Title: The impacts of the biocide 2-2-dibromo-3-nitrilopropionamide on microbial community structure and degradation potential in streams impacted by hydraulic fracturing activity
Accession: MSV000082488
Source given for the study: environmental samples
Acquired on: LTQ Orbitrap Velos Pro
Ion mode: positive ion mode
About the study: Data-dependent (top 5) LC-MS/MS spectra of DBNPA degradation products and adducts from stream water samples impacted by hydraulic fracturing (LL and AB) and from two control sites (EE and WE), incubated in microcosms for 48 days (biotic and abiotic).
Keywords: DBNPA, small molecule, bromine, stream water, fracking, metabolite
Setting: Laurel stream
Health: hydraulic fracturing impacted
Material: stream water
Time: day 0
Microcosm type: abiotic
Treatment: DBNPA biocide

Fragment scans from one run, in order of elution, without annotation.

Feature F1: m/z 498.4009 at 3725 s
{"productMz": [481.3384, 481.3022, 481.1288, 337.2128, 482.3430, 382.2338, 354.2388, 482.2860, 355.2227, 454.3472, 255.1704, 480.9876, 372.2492, 272.1964, 454.2919, 371.2661, 455.3234, 463.2931, 471.3562, 464.2763, 368.2548, 498.4005],
 "rel": [100, 79, 45, 39, 27, 23, 23, 22, 21, 17, 12, 11, 9, 8, 7, 7, 6, 6, 6, 5, 4, 4]}

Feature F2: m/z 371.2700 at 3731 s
{"productMz": [354.2385, 338.2157, 337.2123, 244.2021, 339.2182, 336.2281, 353.2552],
 "rel": [100, 37, 32, 11, 10, 8, 6]}

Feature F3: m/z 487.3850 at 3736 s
{"productMz": [469.3090, 356.2264, 470.3121, 338.2159, 442.1120, 337.2122, 355.2239, 459.0985, 339.2189, 451.3188, 469.1021, 357.2289, 469.1899, 441.9989, 443.0041, 354.2388, 387.2645, 245.1865, 469.0616, 360.2756, 460.0101, 467.3208],
 "rel": [100, 49, 46, 38, 24, 18, 18, 15, 14, 13, 11, 9, 8, 8, 7, 6, 6, 6, 5, 5, 5, 4]}

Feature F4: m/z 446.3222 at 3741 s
{"productMz": [429.0716, 429.2857, 428.3286, 429.2222, 384.0712, 255.1713, 411.0614, 412.0443, 429.1082, 273.1816, 430.0736, 438.8292, 365.2188, 221.1289, 403.1132, 354.2384, 386.0867, 402.1776],
 "rel": [100, 39, 21, 17, 16, 7, 7, 7, 6, 5, 5, 5, 5, 5, 4, 4, 4, 4]}

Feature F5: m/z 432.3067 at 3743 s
{"productMz": [414.0802, 387.1802, 387.0904],
 "rel": [100, 18, 13]}

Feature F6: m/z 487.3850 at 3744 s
{"productMz": [470.0858, 328.1865, 470.2858, 350.0661, 470.3069, 471.0815, 452.0749, 443.1105, 471.3132, 357.2284, 296.1602, 461.0328, 456.2346, 425.2181, 460.1018, 356.2269, 415.2535, 241.1546, 443.2469, 339.2192, 342.2393, 443.0202],
 "rel": [100, 92, 59, 45, 40, 24, 23, 22, 18, 12, 11, 11, 11, 10, 10, 10, 9, 9, 9, 8, 8, 7]}

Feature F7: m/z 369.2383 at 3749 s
{"productMz": [338.2157, 352.0717, 337.2122, 351.0694, 211.1523, 210.1490],
 "rel": [100, 62, 36, 7, 5, 5]}

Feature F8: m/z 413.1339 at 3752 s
{"productMz": [395.0664, 396.0675, 404.7842, 396.1274, 386.0659, 404.2825, 175.0026, 395.7796, 396.2845],
 "rel": [100, 32, 24, 18, 12, 11, 6, 6, 5]}

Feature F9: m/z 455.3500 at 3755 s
{"productMz": [455.3495, 436.3362, 209.1650, 337.2317, 210.1683, 226.1915, 437.3394, 336.2283, 227.1949, 418.3260, 210.1490, 211.1522],
 "rel": [100, 97, 24, 23, 23, 9, 9, 8, 8, 8, 6, 6]}

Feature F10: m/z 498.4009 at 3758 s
{"productMz": [481.3386, 481.3029, 481.1281, 337.2127, 354.2390, 482.3438, 355.2230, 482.2857, 454.3473, 382.2330, 372.2490, 480.9860, 272.1968, 371.2654, 482.3154, 463.2903, 482.1068, 255.1702, 244.2018, 471.3524, 454.2905, 241.1545],
 "rel": [100, 67, 34, 34, 29, 29, 27, 26, 25, 17, 12, 10, 9, 9, 9, 8, 7, 6, 6, 6, 6, 5]}

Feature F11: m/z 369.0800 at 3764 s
{"productMz": [337.2120, 350.0657, 351.0692, 210.1488, 242.1750, 228.1594, 227.1754],
 "rel": [100, 39, 20, 14, 7, 6, 5]}

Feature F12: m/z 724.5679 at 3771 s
{"productMz": [524.1166, 523.1132, 506.1059, 505.1029, 670.0617, 706.2008, 616.1697, 706.4545],
 "rel": [100, 44, 31, 13, 6, 4, 4, 4]}

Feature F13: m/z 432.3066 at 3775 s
{"productMz": [414.0802, 387.1802, 387.0905],
 "rel": [100, 17, 17]}

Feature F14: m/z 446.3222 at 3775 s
{"productMz": [429.0715, 429.2863, 384.0716, 412.0455, 429.2212, 386.0854, 221.1278, 429.1132, 430.0733, 403.1289, 430.0566, 320.2323, 354.2380, 403.1095, 403.0976, 402.1783, 429.0009, 402.0820],
 "rel": [100, 37, 22, 10, 8, 7, 6, 6, 6, 5, 5, 5, 5, 5, 5, 5, 4, 4]}

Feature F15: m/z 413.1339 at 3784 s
{"productMz": [396.0690, 404.7844, 396.1273, 395.0665, 396.2851, 404.2823, 405.2867, 395.7798, 386.0671, 369.0786, 175.0023, 378.1172, 341.2519, 340.7494, 342.0950, 397.0718],
 "rel": [100, 78, 67, 56, 22, 20, 19, 14, 14, 11, 8, 7, 6, 6, 6, 6]}

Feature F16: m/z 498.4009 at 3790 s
{"productMz": [481.3384, 481.3026, 354.2385, 482.3436, 337.2124, 481.1060, 454.3477, 482.2856, 355.2238, 382.2338, 255.1705, 372.2493, 480.9852, 241.1554, 368.2545, 482.1068, 471.3764, 354.2796, 429.8257, 209.1650],
 "rel": [100, 49, 30, 25, 23, 21, 20, 18, 17, 16, 14, 9, 8, 6, 6, 6, 5, 4, 4, 4]}

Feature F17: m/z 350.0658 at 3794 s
{"productMz": [322.0345, 350.0659, 304.0241],
 "rel": [100, 51, 15]}

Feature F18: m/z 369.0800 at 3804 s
{"productMz": [350.0657, 337.2122, 351.0693],
 "rel": [100, 35, 28]}

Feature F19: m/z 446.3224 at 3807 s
{"productMz": [429.0718, 429.2857, 384.0716, 403.1307, 438.8315, 386.0872, 429.1129, 402.1774, 437.8209, 430.0543, 221.1285, 412.0460, 430.2707, 305.1849],
 "rel": [100, 35, 17, 7, 7, 6, 6, 6, 5, 5, 5, 5, 4, 4]}

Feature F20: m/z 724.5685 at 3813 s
{"productMz": [524.1170, 523.1135, 506.1064, 505.1028, 670.0615, 706.2015],
 "rel": [100, 41, 31, 13, 7, 5]}

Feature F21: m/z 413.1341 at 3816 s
{"productMz": [395.0663, 396.0693, 404.7844, 396.1273, 395.7797, 396.2852, 405.2862, 378.1165, 404.2815, 341.0912, 306.0765],
 "rel": [100, 65, 48, 41, 11, 11, 9, 6, 5, 4, 4]}

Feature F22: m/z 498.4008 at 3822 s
{"productMz": [481.3381, 481.3027, 482.3431, 337.2123, 354.2385, 482.2860, 355.2235, 481.1045, 382.2341, 454.3482, 471.3531, 372.2505, 480.9852, 255.1703, 371.2663, 482.1083, 244.2024, 241.1544, 454.2907, 436.2620, 338.2162, 464.2742],
 "rel": [100, 72, 46, 35, 32, 28, 26, 24, 17, 14, 13, 12, 11, 10, 10, 8, 7, 7, 7, 6, 6, 6]}

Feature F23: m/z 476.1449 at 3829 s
{"productMz": [459.0822, 441.0719, 431.0871, 368.0765, 458.1349, 413.0774],
 "rel": [100, 69, 19, 10, 8, 4]}

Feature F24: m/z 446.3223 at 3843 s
{"productMz": [429.0717, 429.2858, 384.0717, 429.2221, 437.8214, 429.0029, 403.1128, 429.1133, 386.0872, 430.0751, 411.0603, 203.1185, 431.0874, 412.0447],
 "rel": [100, 34, 17, 8, 7, 6, 6, 6, 5, 5, 5, 5, 4, 4]}

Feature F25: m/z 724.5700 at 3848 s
{"productMz": [524.1175, 523.1140, 506.1066, 505.1036, 670.0626, 706.2045],
 "rel": [100, 43, 29, 13, 7, 4]}

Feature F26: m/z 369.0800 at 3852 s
{"productMz": [350.0658, 351.0693, 337.2122, 210.1489],
 "rel": [100, 46, 42, 4]}

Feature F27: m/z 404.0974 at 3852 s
{"productMz": [372.2469, 371.2445, 386.0838, 370.2421, 339.2184, 395.2778, 340.2208, 338.2170, 369.2379],
 "rel": [100, 68, 35, 15, 10, 10, 10, 5, 4]}

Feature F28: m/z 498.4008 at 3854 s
{"productMz": [481.3380, 481.3022, 337.2125, 482.3428, 481.1045, 482.2856, 354.2388, 382.2336, 355.2231, 480.9859, 255.1705, 372.2496, 371.2654, 471.3522, 272.1959, 454.3463, 372.3043, 241.1548, 463.2906, 454.2918, 336.2265, 471.3755],
 "rel": [100, 65, 39, 36, 30, 29, 26, 21, 20, 15, 14, 10, 10, 7, 7, 7, 5, 5, 5, 5, 5, 5]}

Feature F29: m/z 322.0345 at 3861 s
{"productMz": [304.0240, 322.0346, 303.0401],
 "rel": [100, 34, 13]}

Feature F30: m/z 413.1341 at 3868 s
{"productMz": [395.0664, 396.0694, 404.7843, 341.0919],
 "rel": [100, 19, 9, 6]}

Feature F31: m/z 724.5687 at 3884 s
{"productMz": [524.1173, 523.1139, 506.1066, 505.1033, 670.0624, 706.2028],
 "rel": [100, 41, 29, 13, 9, 5]}

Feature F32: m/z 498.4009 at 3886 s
{"productMz": [481.3379, 481.3024, 482.3431, 337.2120, 481.1033, 354.2385, 482.2857, 382.2337, 355.2227, 454.3484, 480.9858, 255.1701, 371.2649, 482.3167, 372.2509, 454.2893, 471.3533, 244.2014, 463.2917, 210.1494, 272.1974, 482.1087],
 "rel": [100, 53, 29, 28, 25, 21, 21, 18, 17, 13, 10, 9, 7, 7, 6, 6, 6, 5, 5, 5, 5, 5]}

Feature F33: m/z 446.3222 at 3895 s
{"productMz": [429.0718, 428.0606, 401.1732, 383.0868, 430.0888, 429.0038, 401.2648, 414.0808, 383.2074, 411.0615, 428.2102, 388.1144, 429.2849, 348.1627, 327.1170, 112.9359, 138.1657, 295.0727, 223.7420, 400.0149, 400.0426, 325.1461],
 "rel": [100, 57, 21, 16, 12, 12, 10, 8, 8, 8, 6, 6, 6, 6, 5, 5, 5, 5, 5, 5, 5, 5]}

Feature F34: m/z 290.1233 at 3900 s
{"productMz": [261.9973, 272.1283, 272.1645, 218.0598, 281.1868, 193.1376, 271.1795, 248.2010, 244.1326, 146.1359, 218.0220, 257.1579, 77.9220, 69.0599, 92.0609, 95.1030, 278.7714, 207.2080, 213.7642],
 "rel": [100, 41, 32, 31, 31, 22, 18, 18, 14, 13, 13, 12, 12, 12, 11, 11, 11, 11, 10]}

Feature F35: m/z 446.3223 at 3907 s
{"productMz": [429.0717, 429.2862, 384.0717, 429.1090, 437.8222, 411.0623, 430.2697, 430.0728, 430.0567, 429.9472, 431.0860, 386.0861, 402.0794, 412.0450],
 "rel": [100, 33, 15, 8, 8, 7, 6, 5, 5, 5, 5, 4, 4, 4]}

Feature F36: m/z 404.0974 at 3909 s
{"productMz": [386.0842, 371.2445, 372.2472, 395.2775, 370.2412, 339.2186, 394.7844, 340.2217, 338.2173, 274.7328, 202.0655],
 "rel": [100, 73, 65, 14, 12, 9, 9, 6, 4, 4, 4]}

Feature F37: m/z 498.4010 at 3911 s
{"productMz": [369.2397, 453.3451, 466.3293, 481.3399, 480.1292, 337.2126],
 "rel": [100, 82, 63, 12, 10, 5]}

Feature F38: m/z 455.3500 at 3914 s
{"productMz": [436.3361, 455.3494, 209.1649, 337.2316, 210.1682, 437.3394, 336.2283, 418.3260, 226.1914, 227.1948, 210.1489, 211.1522],
 "rel": [100, 99, 24, 23, 22, 10, 8, 8, 8, 8, 6, 6]}

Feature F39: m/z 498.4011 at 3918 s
{"productMz": [481.3383, 481.3021, 370.2420, 467.3307, 337.2125, 482.3429, 481.1039, 354.2386, 482.2856, 369.2385, 355.2232, 382.2339, 454.3470, 255.1704, 372.2491, 480.9845, 371.2661, 482.1059, 453.3399, 338.2150, 272.1971, 464.2758],
 "rel": [100, 64, 55, 49, 30, 30, 26, 25, 23, 21, 15, 15, 13, 12, 12, 10, 9, 7, 7, 6, 6, 5]}

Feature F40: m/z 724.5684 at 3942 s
{"productMz": [524.1165, 523.1133, 506.1058, 505.1021, 670.0600, 706.2019],
 "rel": [100, 35, 30, 13, 10, 5]}

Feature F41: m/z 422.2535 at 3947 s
{"productMz": [377.1131, 404.2907, 307.2014, 337.2133],
 "rel": [100, 13, 11, 4]}

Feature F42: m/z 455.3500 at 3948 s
{"productMz": [436.3362, 455.3495, 337.2316, 209.1649, 210.1682, 437.3394, 336.2283, 226.1915, 418.3260, 227.1949, 210.1489, 211.1522],
 "rel": [100, 94, 23, 22, 21, 9, 8, 8, 8, 7, 6, 6]}

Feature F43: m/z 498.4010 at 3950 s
{"productMz": [481.3041, 481.3395, 337.2137, 382.2349, 354.2400, 482.3451, 482.2880, 454.3488, 481.1051, 355.2243, 463.2937, 480.9885, 371.2669, 272.1977, 255.1712, 455.3229, 482.1066, 454.2914, 372.2516, 350.2094, 368.2190, 445.2823],
 "rel": [100, 65, 44, 26, 24, 24, 22, 21, 20, 17, 12, 11, 10, 9, 9, 7, 6, 6, 5, 5, 5, 4]}

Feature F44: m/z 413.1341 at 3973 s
{"productMz": [395.0664, 396.0694, 404.7846, 385.0538, 341.0920],
 "rel": [100, 15, 6, 4, 4]}

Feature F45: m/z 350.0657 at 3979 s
{"productMz": [322.0345, 350.0659, 304.0241],
 "rel": [100, 53, 17]}

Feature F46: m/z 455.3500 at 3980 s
{"productMz": [455.3495, 436.3362, 209.1649, 337.2317, 210.1682, 437.3396, 418.3261, 336.2284, 227.1949, 226.1915, 210.1489, 211.1522],
 "rel": [100, 93, 23, 23, 22, 8, 8, 8, 8, 8, 6, 6]}

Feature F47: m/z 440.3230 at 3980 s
{"productMz": [412.0934, 422.1136, 395.1241, 422.3015, 355.2232, 202.0498, 354.2387, 395.0661, 394.0813, 395.2646, 376.0821, 308.1602, 337.2122, 366.0876, 265.0609, 421.3173, 331.0710, 430.8195, 430.3173],
 "rel": [100, 89, 34, 24, 19, 17, 13, 13, 10, 8, 7, 7, 6, 6, 6, 6, 5, 4, 4]}

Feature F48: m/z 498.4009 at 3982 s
{"productMz": [481.3383, 481.3019, 482.3433, 337.2118, 354.2389, 481.1038, 355.2234, 482.2851, 454.3467, 382.2336, 480.9847, 372.2484, 255.1705, 371.2640, 463.2923, 227.1755, 336.2256, 454.2906, 471.3529, 482.1055, 368.2540],
 "rel": [100, 56, 29, 27, 27, 24, 23, 20, 16, 16, 12, 12, 10, 8, 6, 5, 5, 4, 4, 4, 4]}

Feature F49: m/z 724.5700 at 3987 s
{"productMz": [524.1172, 523.1140, 506.1062, 505.1038, 670.0610],
 "rel": [100, 40, 28, 11, 8]}

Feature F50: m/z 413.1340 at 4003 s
{"productMz": [395.0664, 396.0693, 404.7845, 396.1275, 323.0812, 341.0921],
 "rel": [100, 32, 17, 14, 4, 4]}

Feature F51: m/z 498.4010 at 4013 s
{"productMz": [481.3385, 481.3025, 337.2122, 482.3423, 354.2384, 481.1042, 355.2232, 482.2857, 382.2336, 480.9853, 372.2493, 454.3466, 371.2656, 255.1706, 482.1102, 454.2924, 463.2938, 244.2021, 464.2766, 241.1550, 272.1971, 210.1493],
 "rel": [100, 56, 32, 31, 30, 29, 21, 20, 19, 18, 12, 12, 10, 10, 10, 6, 6, 6, 6, 5, 5, 5]}

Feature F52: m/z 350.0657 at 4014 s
{"productMz": [322.0345, 350.0659, 304.0241],
 "rel": [100, 53, 16]}

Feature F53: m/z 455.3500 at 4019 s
{"productMz": [455.3496, 436.3362, 209.1649, 337.2316, 210.1683, 437.3395, 226.1915, 418.3260, 336.2283, 227.1949, 210.1489, 211.1523],
 "rel": [100, 97, 25, 23, 23, 9, 8, 8, 8, 8, 6, 6]}

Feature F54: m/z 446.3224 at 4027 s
{"productMz": [429.0714, 428.0575, 383.0873, 430.0917, 429.0032, 414.0789, 437.8185, 340.0433, 297.3696, 207.9064, 333.2853, 193.9168, 212.7706, 160.0359, 401.2701, 304.3229, 349.0013, 401.2872, 249.0360, 179.0354],
 "rel": [100, 37, 32, 23, 20, 9, 9, 9, 7, 7, 6, 6, 6, 6, 6, 6, 6, 6, 5, 5]}

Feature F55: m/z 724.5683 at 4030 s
{"productMz": [524.1172, 523.1138, 506.1064, 505.1040, 670.0621, 706.1993, 671.0660],
 "rel": [100, 47, 32, 13, 13, 7, 4]}

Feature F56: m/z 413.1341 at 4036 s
{"productMz": [395.0664, 396.0695, 341.0919],
 "rel": [100, 9, 5]}

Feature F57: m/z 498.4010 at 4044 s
{"productMz": [481.3381, 481.3022, 337.2118, 481.1036, 482.3431, 354.2386, 355.2230, 454.3471, 382.2332, 482.2841, 480.9850, 255.1709, 372.2503, 472.2646, 371.2648, 453.3400, 463.2887, 482.1062, 272.1965, 336.2281, 471.3766, 159.0919],
 "rel": [100, 63, 37, 36, 32, 28, 27, 20, 20, 20, 16, 15, 10, 10, 8, 7, 7, 7, 6, 6, 6, 6]}

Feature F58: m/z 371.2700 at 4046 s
{"productMz": [354.2385, 337.2122, 244.2021, 336.2283, 353.2551, 227.1755, 339.2182],
 "rel": [100, 38, 13, 10, 6, 5, 4]}

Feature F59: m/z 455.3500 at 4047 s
{"productMz": [436.3361, 455.3494, 209.1649, 337.2316, 210.1682, 437.3393, 336.2283, 418.3260, 226.1915, 227.1948, 210.1488, 211.1522],
 "rel": [100, 95, 23, 22, 21, 8, 8, 8, 8, 7, 6, 6]}

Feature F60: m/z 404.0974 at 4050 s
{"productMz": [371.2446, 372.2469, 386.0842, 395.2772, 370.2419, 340.2204, 339.2184, 375.9898, 385.2599, 394.7860, 385.0804, 338.2162],
 "rel": [100, 92, 66, 23, 19, 13, 11, 8, 6, 6, 6, 5]}

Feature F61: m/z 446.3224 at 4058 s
{"productMz": [429.0712, 428.0415, 383.0870, 383.2068, 429.0028, 401.1751, 414.2226, 428.0928, 340.0466, 428.3036, 411.0615, 437.3303, 428.1240, 401.2659, 402.0812, 304.0174, 383.2429, 144.1659, 140.9920, 416.6843, 113.9694, 126.0190],
 "rel": [100, 69, 35, 31, 24, 24, 17, 16, 14, 13, 12, 11, 10, 8, 8, 7, 7, 6, 6, 6, 6, 6]}

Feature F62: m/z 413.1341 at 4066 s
{"productMz": [395.0664, 396.0689, 341.0920, 323.0814],
 "rel": [100, 5, 5, 5]}

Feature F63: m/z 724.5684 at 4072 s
{"productMz": [524.1174, 523.1140, 506.1065, 505.1033, 670.0602, 706.2029],
 "rel": [100, 45, 30, 13, 10, 6]}
